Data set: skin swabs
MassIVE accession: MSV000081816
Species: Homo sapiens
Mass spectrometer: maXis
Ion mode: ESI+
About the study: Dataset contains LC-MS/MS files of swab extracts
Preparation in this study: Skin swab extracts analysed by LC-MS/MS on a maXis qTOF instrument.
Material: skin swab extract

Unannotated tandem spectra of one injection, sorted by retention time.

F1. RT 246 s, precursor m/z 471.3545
intense (> 50 %): [171.1134, 471.3583]
moderate (15–50 %): [127.0869, 193.0485, 352.2957]
faint (≤ 15 %): [131.0683, 154.0987, 155.1005, 172.1140, 226.2190, 246.1430, 247.1486, 345.2096, 353.1781, 359.1867, 373.1909, 377.1588, 453.3107]

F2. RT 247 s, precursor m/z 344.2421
intense (> 50 %): [101.0576, 150.0341, 163.0190, 163.1040, 179.0661, 188.0902, 193.0466, 206.1256, 231.1215, 255.1966, 261.9844, 276.1278, 283.2569, 325.2150, 326.2246, 327.1917, 335.6826]
moderate (15–50 %): [307.1431]

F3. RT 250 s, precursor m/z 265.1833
intense (> 50 %): [171.1114, 226.2188, 265.1810]
moderate (15–50 %): [170.1040, 174.0959, 183.1756, 184.1764, 185.1036, 227.2196]
faint (≤ 15 %): [149.0873, 170.1287, 173.1182, 177.0092, 203.1000, 218.0839, 226.1598, 247.1492, 257.1575]

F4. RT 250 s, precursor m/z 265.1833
intense (> 50 %): [185.0933, 226.2176, 265.1869]
moderate (15–50 %): [98.0603, 159.1165, 183.1751, 227.2205]
faint (≤ 15 %): [81.0739, 132.0761, 154.9914, 171.1166, 174.1008, 184.1806, 186.0915, 196.1662, 217.0247, 219.1380, 245.1337]

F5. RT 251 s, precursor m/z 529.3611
intense (> 50 %): [87.0458, 226.2149, 304.1502, 529.3591]
moderate (15–50 %): [89.0637, 102.0662, 133.0865, 154.0661, 175.1047, 177.1139, 193.0553, 194.0995, 221.1351, 237.0702, 281.1030, 440.3250, 511.2529, 519.7948]

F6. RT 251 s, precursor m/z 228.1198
intense (> 50 %): [113.9630, 135.1176]
moderate (15–50 %): [127.1115]

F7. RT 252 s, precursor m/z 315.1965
intense (> 50 %): [161.0953, 259.1256, 269.1910]
moderate (15–50 %): [91.0528, 131.0885, 139.0750, 152.1122, 172.0847, 173.1341, 188.1262, 237.1595, 251.1763, 252.1946, 253.1812, 271.2125, 273.1216, 279.1638, 310.0993]

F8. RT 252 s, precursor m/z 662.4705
intense (> 50 %): [662.4664]
moderate (15–50 %): [103.0735, 147.1007, 163.0682, 165.0923, 175.1013, 205.1069, 306.2164, 343.1282, 353.1627, 375.1995, 380.1870, 423.2881, 428.2474, 476.0165, 645.4211, 645.4560, 660.2631]

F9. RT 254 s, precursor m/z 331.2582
intense (> 50 %): [212.1982, 331.2603]
faint (≤ 15 %): [125.1303, 146.9731, 187.1086, 198.0950, 217.0877, 235.1537, 243.1010, 247.1419, 267.1715, 269.1489, 275.1526, 278.1408, 279.0870, 285.1803, 287.2037, 312.1904]

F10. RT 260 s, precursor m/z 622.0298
intense (> 50 %): [622.0262]
faint (≤ 15 %): [129.0913, 193.0482, 209.9447, 237.0708, 281.1141, 297.1901, 369.1460, 393.9727, 413.9819, 456.9962, 477.9935, 540.0053, 563.2221, 575.9896, 576.6947, 595.3005, 620.3965]

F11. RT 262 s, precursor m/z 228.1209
intense (> 50 %): [228.1245]
faint (≤ 15 %): [80.9477, 133.0997, 135.1134, 174.0876, 181.1632, 186.9935, 187.1333, 190.0334, 193.1585, 211.1679]

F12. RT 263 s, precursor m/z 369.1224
intense (> 50 %): [315.1889, 351.2163]
moderate (15–50 %): [174.1339, 206.0925, 218.1185, 244.0953, 259.1327, 273.1301, 279.1724, 318.2306, 321.1975, 323.0709, 326.0206, 349.2052, 350.2387, 355.2163, 367.2288, 367.2682]

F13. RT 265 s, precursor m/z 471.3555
intense (> 50 %): [226.2141, 471.3502]
moderate (15–50 %): [150.1014, 171.1102, 177.1101, 188.0965]
faint (≤ 15 %): [139.1122, 143.1142, 163.1258, 172.1324, 193.0507, 215.1760, 353.2994, 370.2313, 373.1646, 383.2225, 453.3454, 455.3283]

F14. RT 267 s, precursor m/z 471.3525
intense (> 50 %): [471.3516]
moderate (15–50 %): [104.0424, 129.1027, 149.0940, 165.0953, 166.1205, 199.1461, 226.2238, 233.0641, 267.1197, 269.2071, 430.1506, 433.2622, 453.2993, 453.3419, 455.2632, 456.3220, 469.2694]

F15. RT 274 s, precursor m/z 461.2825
intense (> 50 %): [270.2427]
moderate (15–50 %): [268.2301]
faint (≤ 15 %): [89.0599, 103.0728, 131.0576, 135.0567, 162.1100, 175.0927, 177.1156, 226.2113, 256.1177, 271.2393, 271.2710, 275.1564, 328.2487, 416.2224, 443.2350, 459.2732]

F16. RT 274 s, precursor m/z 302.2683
intense (> 50 %): [226.2174, 236.2417, 266.2460]
moderate (15–50 %): [157.0985, 189.1161, 213.1253, 227.1873, 227.2166, 247.1637, 249.1972, 250.1890, 258.1928, 265.1117, 267.2496, 283.2225, 284.2537, 285.1825, 300.3288]

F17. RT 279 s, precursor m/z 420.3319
intense (> 50 %): [420.3315]
moderate (15–50 %): [270.2437, 271.2460]
faint (≤ 15 %): [127.1091, 139.0494, 149.1320, 167.1080, 206.1402, 234.1442, 249.1417, 252.1413, 286.2546, 288.2551, 348.1866, 376.3014, 381.1943, 400.7478, 401.2472]

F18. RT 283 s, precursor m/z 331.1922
intense (> 50 %): [203.1026, 219.1029, 285.1852, 287.1989, 331.1957]
moderate (15–50 %): [91.0508, 163.1129, 173.0585, 187.0782, 187.1115, 189.1155, 190.1367, 197.0238, 201.1156, 244.1421, 289.1392, 311.1712, 313.2046]

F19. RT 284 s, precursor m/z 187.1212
intense (> 50 %): [187.1204]
faint (≤ 15 %): [145.1203, 158.1168, 163.0944]

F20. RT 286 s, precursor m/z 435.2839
intense (> 50 %): [435.2852]
moderate (15–50 %): [228.1190]
faint (≤ 15 %): [125.0976, 130.0861, 133.0829, 139.0499, 153.1216, 195.0745, 242.0754, 242.1826, 260.1706, 268.2599, 279.0583, 333.2006, 341.0592, 345.2009, 348.1307, 433.2700]

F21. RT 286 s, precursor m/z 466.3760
intense (> 50 %): [466.3738]
faint (≤ 15 %): [174.1135, 176.1273, 190.1402, 226.2512, 256.8690, 286.2733, 298.1935, 324.2208, 330.2997, 345.2127, 359.2004, 418.2628, 418.3521, 425.1919, 449.3649, 464.3567, 464.4055]

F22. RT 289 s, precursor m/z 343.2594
intense (> 50 %): [226.2154]
moderate (15–50 %): [227.2200, 343.2563]
faint (≤ 15 %): [161.0896, 194.1732, 226.2488, 240.2329, 254.2441, 325.2328]

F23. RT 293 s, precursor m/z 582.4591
intense (> 50 %): [582.4581]
moderate (15–50 %): [388.3452]
faint (≤ 15 %): [260.1407, 266.1247, 314.1563, 341.0663, 345.2112, 345.3271, 375.2195, 376.2134, 407.6925, 432.3671, 433.3753, 473.1420, 520.4360, 523.5870, 541.3491, 564.4450]

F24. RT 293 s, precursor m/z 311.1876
intense (> 50 %): [209.1185, 237.1133, 311.1875]
moderate (15–50 %): [127.0752, 155.0736, 155.1819, 162.0728, 167.0385, 198.1011, 241.1956, 253.1138, 255.1282, 265.1745]
faint (≤ 15 %): [234.2328, 256.1242, 270.1807, 273.1577, 293.2156]

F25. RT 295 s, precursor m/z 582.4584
intense (> 50 %): [582.4586]
moderate (15–50 %): [388.3422]
faint (≤ 15 %): [206.0530, 210.1197, 221.0869, 251.1558, 264.1506, 286.1427, 300.2885, 309.2228, 317.2089, 343.2144, 354.2248, 379.3022, 389.3455, 432.3624, 482.2860, 579.3755]

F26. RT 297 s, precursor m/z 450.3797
intense (> 50 %): [450.3770]
moderate (15–50 %): [212.2382]
faint (≤ 15 %): [89.0616, 133.0868, 155.0653, 175.1482, 177.1709, 213.2400, 254.2194, 254.2510, 281.1745, 297.1365, 355.2162, 362.7215, 374.1808, 442.1727, 447.7570, 448.2918]

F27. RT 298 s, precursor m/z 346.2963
intense (> 50 %): [227.1998, 346.2922]
moderate (15–50 %): [226.2132, 228.2067]
faint (≤ 15 %): [120.0870, 123.1183, 146.0773, 173.0922, 177.1109, 190.9724, 192.9754, 223.1147, 229.2016, 230.0231, 250.0407, 301.1743, 302.1761, 344.3571]

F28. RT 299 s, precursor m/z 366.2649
intense (> 50 %): [348.2544, 366.2695]
moderate (15–50 %): [280.1946]
faint (≤ 15 %): [98.0601, 105.0733, 146.0780, 158.0780, 159.1129, 170.0778, 187.1464, 205.1081, 223.0996, 240.1800, 249.1180, 320.2495, 321.2038, 347.1799, 349.2570]

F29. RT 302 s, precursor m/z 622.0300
intense (> 50 %): [622.0279]
moderate (15–50 %): [357.2014]
faint (≤ 15 %): [154.0903, 165.9366, 173.1265, 177.1134, 221.1400, 248.9245, 286.1465, 347.1487, 348.1717, 355.1923, 358.2123, 359.2144, 455.9915, 477.9847, 619.1506, 619.4013]

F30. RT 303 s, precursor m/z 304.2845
intense (> 50 %): [304.2880]
moderate (15–50 %): [213.1287, 239.1881, 256.2584, 269.1853]
faint (≤ 15 %): [147.1146, 194.1217, 199.1437, 217.2034, 229.1821, 253.1557, 265.1983, 270.2090, 274.9337, 288.1938, 302.1368]

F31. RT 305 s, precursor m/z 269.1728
intense (> 50 %): [269.1710]
moderate (15–50 %): [253.1863]
faint (≤ 15 %): [142.1298, 183.1180, 207.1499, 207.1750, 207.2059, 210.1630, 213.1639, 231.1708, 233.1864, 240.1513, 251.1180, 251.1956, 253.1624, 266.0319]

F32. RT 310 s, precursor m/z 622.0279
intense (> 50 %): [622.0305]
faint (≤ 15 %): [91.0745, 133.0880, 143.0169, 193.0501, 248.9210, 291.9391, 311.9474, 317.2120, 325.1484, 326.1450, 367.2408, 393.1649, 415.9754, 467.2835, 540.0026, 558.0223, 606.3455]

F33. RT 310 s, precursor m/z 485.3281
intense (> 50 %): [87.0461, 144.0805, 163.1495, 181.1233, 192.1442, 263.1955, 295.1886, 352.1492, 357.2047, 409.3237, 426.3063, 431.1167, 433.3182, 445.0789, 451.2453, 452.3235, 468.3048, 483.2282]

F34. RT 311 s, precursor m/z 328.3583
intense (> 50 %): [328.3572]
faint (≤ 15 %): [100.0741, 127.0843, 135.1229, 145.0964, 146.1036, 167.1748, 172.0406, 195.1167, 213.1661, 221.1270, 246.1725, 247.2496, 268.2706, 275.1920, 281.2578, 308.2310, 326.3495]

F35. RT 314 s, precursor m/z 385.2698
intense (> 50 %): [185.0920]
moderate (15–50 %): [203.1033, 385.2704]
faint (≤ 15 %): [126.0786, 175.1069, 186.0962, 204.1015]

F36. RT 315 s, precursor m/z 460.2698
intense (> 50 %): [415.2094]
moderate (15–50 %): [113.9631, 119.0861, 146.0914, 212.2361, 215.1718, 247.1662, 281.1389, 362.3339, 363.3256, 364.3361, 379.3037, 394.1311, 416.2250, 418.1501, 441.3336, 457.3089, 460.2712]

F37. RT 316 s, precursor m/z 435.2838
intense (> 50 %): [435.2841]
moderate (15–50 %): [121.0400, 417.2681, 418.2791]
faint (≤ 15 %): [111.1200, 115.0054, 155.9751, 201.1664, 228.1227, 228.9378, 243.2048, 273.2350, 283.1790, 311.1961, 359.2660, 395.1695, 418.3109, 420.2707]

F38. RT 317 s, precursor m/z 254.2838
intense (> 50 %): [254.2829]
faint (≤ 15 %): [95.0870, 127.1125, 171.1152, 191.1831, 194.1888, 219.1756, 237.2147]

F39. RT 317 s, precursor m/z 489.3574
intense (> 50 %): [89.0583, 117.0585, 189.1212, 284.9899, 357.1758, 406.3520, 408.3441, 423.2870]
moderate (15–50 %): [125.0952, 161.1142, 191.1779, 201.1649, 228.1855, 284.0336, 368.2297, 425.2993, 443.3038, 470.2739]

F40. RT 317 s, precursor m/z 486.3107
intense (> 50 %): [406.3517]
moderate (15–50 %): [178.1142, 185.1435, 191.1653, 203.1417, 219.1839, 305.1446, 378.1646, 407.3549, 425.2894, 463.6533]
faint (≤ 15 %): [195.1315, 199.1457, 213.1263, 281.0984, 301.1760, 421.2800, 469.3098]

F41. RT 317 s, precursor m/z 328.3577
intense (> 50 %): [268.2634, 328.3572]
faint (≤ 15 %): [211.2054, 226.2169, 269.2695, 309.2532]

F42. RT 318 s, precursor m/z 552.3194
intense (> 50 %): [472.3570]
moderate (15–50 %): [117.0899, 133.0891, 134.0910, 185.1609, 195.1677, 233.1627, 241.0438, 270.1830, 309.1738, 334.1780, 348.1056, 356.0892, 473.3571, 500.8352, 511.8205, 550.3704]
faint (≤ 15 %): [197.1288]

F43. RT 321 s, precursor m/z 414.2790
intense (> 50 %): [414.2780]
moderate (15–50 %): [159.1141, 322.2134, 412.3409]
faint (≤ 15 %): [88.0782, 91.0558, 105.0686, 135.1163, 169.0292, 195.1240, 255.1395, 282.2426, 307.1734, 325.2648, 374.2538, 395.2939, 396.2974, 397.2601]

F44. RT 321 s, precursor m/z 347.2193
intense (> 50 %): [226.2181, 345.2750, 347.2169]
moderate (15–50 %): [121.9593, 125.0946, 151.1005, 161.1305, 169.1137, 177.1229, 223.1322, 226.2632, 249.1060, 291.2200, 301.2193, 329.1713]
faint (≤ 15 %): [163.1080, 215.1434, 257.0593]

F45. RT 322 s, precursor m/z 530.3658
intense (> 50 %): [530.3669]
faint (≤ 15 %): [103.0763, 133.0904, 144.0761, 161.0552, 179.1157, 188.1264, 215.1778, 261.1337, 274.0782, 319.2226, 319.2500, 337.1705, 373.1965, 383.7380, 391.7178, 512.3062, 514.3492]

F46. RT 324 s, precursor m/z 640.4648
intense (> 50 %): [446.3483]
moderate (15–50 %): [117.0969, 133.0877, 289.2421, 328.2072, 333.1751, 342.2113, 359.2260, 371.1958, 402.3210, 430.2990, 446.0006, 447.3423, 472.7706, 490.3755, 493.7922, 569.3231, 640.4726]

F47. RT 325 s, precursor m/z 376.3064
intense (> 50 %): [226.2209, 376.3106]
moderate (15–50 %): [253.2141, 294.2428, 295.2200, 333.2082, 334.2092]
faint (≤ 15 %): [87.0423, 107.0474, 227.1999, 258.2272, 290.2010, 296.2225, 314.1835, 318.1016, 336.6506, 340.1813, 359.2107]

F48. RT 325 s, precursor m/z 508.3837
intense (> 50 %): [226.2162]
moderate (15–50 %): [508.3816]
faint (≤ 15 %): [133.0869, 227.2155, 239.1365, 296.1857, 326.2222, 326.8484, 332.2873, 368.7163, 382.2553, 382.7191, 403.7419, 445.3324, 462.2798, 464.3641, 465.3563, 483.2838]

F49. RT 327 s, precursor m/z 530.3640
intense (> 50 %): [530.3668]
moderate (15–50 %): [100.0494, 133.0853, 177.1098, 184.1263, 237.0791, 254.2542, 255.1262, 276.3457, 293.1468, 296.1826, 318.2872, 357.1996, 395.1699, 495.8853, 497.3280, 527.3173, 528.3522]

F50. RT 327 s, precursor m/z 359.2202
intense (> 50 %): [341.2037, 357.2024]
moderate (15–50 %): [87.0470, 134.1015, 136.9203, 148.1203, 149.0632, 173.1333, 195.1041, 243.2142, 255.2148, 280.2011, 297.1759, 301.2151, 313.1864, 321.2554, 325.2353, 357.2595]

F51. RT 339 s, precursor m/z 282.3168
intense (> 50 %): [282.3165]
faint (≤ 15 %): [109.1017, 111.1175, 133.1152, 172.1101, 234.2227, 241.2739, 246.2290, 252.2287, 263.2159]

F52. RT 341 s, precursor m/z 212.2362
intense (> 50 %): [212.2374]
faint (≤ 15 %): [195.1741]

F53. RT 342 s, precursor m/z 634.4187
intense (> 50 %): [319.2278]
moderate (15–50 %): [315.1943, 317.2142, 320.2298, 554.4288]
faint (≤ 15 %): [87.0424, 97.1032, 133.0884, 272.2073, 273.2253, 316.2059, 318.2115, 371.2289, 372.2302, 493.3829, 555.4258, 617.4099, 631.3414]

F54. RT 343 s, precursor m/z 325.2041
intense (> 50 %): [85.0984, 99.1180]
moderate (15–50 %): [113.1344, 225.0952, 235.1733, 307.2231]

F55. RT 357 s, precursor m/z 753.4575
intense (> 50 %): [355.2806, 751.3892]
moderate (15–50 %): [356.2838, 435.2404, 671.4895]
faint (≤ 15 %): [133.0885, 177.1127, 221.1369, 334.3017, 436.2342, 457.2053, 546.8093, 628.5027, 631.4362, 632.4418, 672.5020, 673.5001, 751.4819]

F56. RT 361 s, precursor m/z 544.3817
intense (> 50 %): [544.3809]
moderate (15–50 %): [465.3770]
faint (≤ 15 %): [85.1022, 89.0641, 133.0834, 135.1030, 177.1102, 179.1055, 240.2393, 283.1734, 298.1733, 305.1535, 340.0455, 466.4081, 468.3968, 501.2470, 525.4116, 541.2967]

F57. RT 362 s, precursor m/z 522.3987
intense (> 50 %): [443.3351]
moderate (15–50 %): [240.2335, 444.3399]
faint (≤ 15 %): [241.2341, 399.3098, 400.3078, 445.3385, 478.3731, 479.2676, 522.3975]

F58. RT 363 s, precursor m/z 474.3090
intense (> 50 %): [377.3254]
moderate (15–50 %): [195.1214, 378.3297, 394.3528, 471.3449, 472.3499]
faint (≤ 15 %): [113.1352, 133.0862, 134.0906, 143.1019, 151.0937, 151.1069, 177.1127, 203.1757, 333.2951, 334.3023, 395.3526, 457.3181]

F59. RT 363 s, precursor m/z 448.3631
intense (> 50 %): [254.2473]
moderate (15–50 %): [255.2505, 448.3628]

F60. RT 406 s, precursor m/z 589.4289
intense (> 50 %): [589.4282]
faint (≤ 15 %): [89.0625, 133.0846, 177.1060, 177.1264, 207.0999, 208.1070, 250.0300, 263.1668, 279.1755, 287.1470, 448.2752, 469.3621, 509.4001, 543.4008, 586.3607, 586.4763, 587.4172]

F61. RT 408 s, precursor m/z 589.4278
intense (> 50 %): [589.4290]
faint (≤ 15 %): [131.1080, 133.0908, 175.1331, 178.1186, 219.1180, 268.2539, 327.2118, 343.1989, 395.2647, 509.4088, 510.2450, 510.4081, 544.3882, 586.0363, 586.4453, 587.3491, 587.8625]

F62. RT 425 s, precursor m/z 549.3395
intense (> 50 %): [547.3641, 549.3414]
faint (≤ 15 %): [91.0763, 103.0753, 177.1150, 185.1996, 205.1503, 226.2177, 254.1454, 333.1846, 337.2259, 347.2610, 377.2100, 384.3102, 537.8573, 541.8515, 546.3787, 546.4145]

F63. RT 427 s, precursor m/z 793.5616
intense (> 50 %): [793.5632]
faint (≤ 15 %): [89.0626, 215.2051, 243.1973, 283.2065, 284.8663, 297.1861, 375.9928, 465.3134, 482.8267, 735.2518, 761.3760, 766.3812, 776.3585, 790.5455, 790.6111, 791.5071, 791.6069]

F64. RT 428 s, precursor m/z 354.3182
intense (> 50 %): [331.3017, 354.3188]
moderate (15–50 %): [313.3012, 332.3154]
faint (≤ 15 %): [99.0615, 99.0784, 100.0662, 111.1220, 139.1494, 154.1058, 170.0970, 205.0293, 249.2610, 279.1673, 288.1984, 314.3053, 337.3003, 352.3922]

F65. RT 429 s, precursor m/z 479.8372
intense (> 50 %): [133.0863]
moderate (15–50 %): [89.0591, 98.9814, 101.0617, 151.0489, 177.1138, 188.1040, 191.1305, 210.1187, 230.1550, 259.1756, 259.2515, 333.1951, 373.7184, 449.2912, 471.3209, 471.8314, 479.8348]

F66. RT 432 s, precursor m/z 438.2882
intense (> 50 %): [438.2880]
moderate (15–50 %): [89.0608, 201.1771, 319.2680, 329.1887]
faint (≤ 15 %): [113.0584, 141.0718, 159.1095, 187.1483, 188.1286, 201.0159, 203.1034, 254.1931, 265.7979, 331.1631, 368.2448, 397.8808, 419.3216]

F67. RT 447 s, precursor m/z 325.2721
intense (> 50 %): [325.2704]
faint (≤ 15 %): [95.0838, 147.1006, 241.0777, 260.2487, 265.1594, 267.9017, 303.2695, 309.2191, 323.2075]

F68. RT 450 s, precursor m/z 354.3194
intense (> 50 %): [331.3060, 354.3162]
moderate (15–50 %): [352.3913]
faint (≤ 15 %): [75.0231, 87.0425, 113.0895, 129.0732, 131.0870, 189.1637, 223.1256, 228.1098, 246.2353, 251.0820, 299.3504, 308.1906, 313.1721, 313.2913, 329.2783]

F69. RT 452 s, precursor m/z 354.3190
intense (> 50 %): [313.2950, 331.3017, 332.3069, 352.3908]
moderate (15–50 %): [145.1056, 149.1284, 151.0968, 203.1785, 263.2317, 293.2659, 297.1394, 314.3056, 315.0069]
faint (≤ 15 %): [117.0694, 147.0811, 259.2093, 295.2606, 333.3133]

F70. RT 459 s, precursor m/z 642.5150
intense (> 50 %): [642.5132]
moderate (15–50 %): [133.0865, 176.9475, 437.2908, 533.3087, 541.3630, 544.2340, 625.4973, 640.8898]
faint (≤ 15 %): [117.0892, 131.1066, 177.1181, 179.0042, 388.0259, 515.3936, 529.2178, 529.2739, 562.3871]

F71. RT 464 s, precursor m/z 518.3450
intense (> 50 %): [515.3909, 518.3398]
moderate (15–50 %): [516.3903]
faint (≤ 15 %): [87.0466, 89.0588, 109.1007, 146.9570, 177.1134, 186.1318, 188.1241, 189.1000, 206.1378, 219.1788, 424.4106, 470.4626, 476.2331, 477.3391, 507.3556]

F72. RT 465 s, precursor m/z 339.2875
intense (> 50 %): [339.2857]
faint (≤ 15 %): [113.1357, 123.0807, 137.1333, 139.1421, 184.9864, 189.0034, 191.0099, 201.0172, 225.7612, 239.1093, 241.0904, 274.8794, 296.2989]

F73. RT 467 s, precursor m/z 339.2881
intense (> 50 %): [339.2838]
moderate (15–50 %): [320.2937, 337.2636]
faint (≤ 15 %): [135.0829, 164.8725, 177.1591, 183.1699, 246.1335, 254.2476, 260.0288, 280.2563, 281.1076, 291.9319, 296.3298, 298.3637, 309.9058, 316.1351, 321.3162]

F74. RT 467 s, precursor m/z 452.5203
intense (> 50 %): [452.5190]
faint (≤ 15 %): [89.0609, 116.1131, 125.0948, 133.1082, 141.1297, 163.0986, 177.1162, 199.0088, 256.3079, 270.3137, 274.1710, 290.2208, 330.1850, 387.0557, 405.3006, 428.2790, 435.2911]
